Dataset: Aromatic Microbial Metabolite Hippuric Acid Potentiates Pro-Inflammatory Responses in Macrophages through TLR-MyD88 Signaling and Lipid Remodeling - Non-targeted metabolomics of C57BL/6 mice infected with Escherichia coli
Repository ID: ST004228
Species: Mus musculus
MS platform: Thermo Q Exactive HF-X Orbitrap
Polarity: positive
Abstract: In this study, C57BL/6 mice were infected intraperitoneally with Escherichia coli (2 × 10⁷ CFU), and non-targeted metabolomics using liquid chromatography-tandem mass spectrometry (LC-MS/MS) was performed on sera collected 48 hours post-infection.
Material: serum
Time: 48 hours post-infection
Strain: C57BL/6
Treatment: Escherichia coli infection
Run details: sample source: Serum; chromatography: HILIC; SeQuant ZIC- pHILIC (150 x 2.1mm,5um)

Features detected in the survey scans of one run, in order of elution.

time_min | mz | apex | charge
2.77 | 512.335 | 1.2e6 | -
2.77 | 496.323 | 1.1e6 | -
2.77 | 301.119 | 1.1e6 | -
2.77 | 112.051 | 1.1e6 | -
2.77 | 440.338 | 9.3e5 | -
2.77 | 105.034 | 8.8e5 | -
2.77 | 326.208 | 8.7e5 | -
2.77 | 360.185 | 8.0e5 | -
2.77 | 315.134 | 7.5e5 | -
2.77 | 365.233 | 7.3e5 | -
2.77 | 343.296 | 6.5e5 | -
2.77 | 216.124 | 6.4e5 | -
2.77 | 434.239 | 6.3e5 | -
2.77 | 246.188 | 5.3e5 | -
2.77 | 399.331 | 5.0e5 | -
2.77 | 228.124 | 4.7e5 | -
2.77 | 544.314 | 4.6e5 | -
2.77 | 265.180 | 3.9e5 | -
2.77 | 496.429 | 3.3e5 | -
2.77 | 496.251 | 3.2e5 | -
2.77 | 130.335 | 3.2e5 | -
2.77 | 121.029 | 3.0e5 | -
2.79 | 251.049 | 6.9e6 | -
2.79 | 539.042 | 6.1e6 | 1
2.79 | 150.059 | 5.5e6 | -
2.79 | 386.291 | 4.8e6 | 1
2.79 | 130.087 | 3.6e6 | -
2.79 | 300.199 | 2.9e6 | -
2.79 | 302.215 | 2.4e6 | -
2.79 | 209.118 | 2.3e6 | -
2.79 | 84.081 | 2.1e6 | -
2.79 | 214.108 | 2.0e6 | -
2.79 | 168.066 | 2.0e6 | -
2.79 | 360.275 | 1.9e6 | -
2.79 | 426.322 | 1.9e6 | -
2.79 | 288.217 | 1.8e6 | -
2.79 | 538.034 | 1.7e6 | -
2.79 | 276.199 | 1.6e6 | -
2.79 | 256.075 | 1.6e6 | -
2.79 | 384.275 | 1.6e6 | -
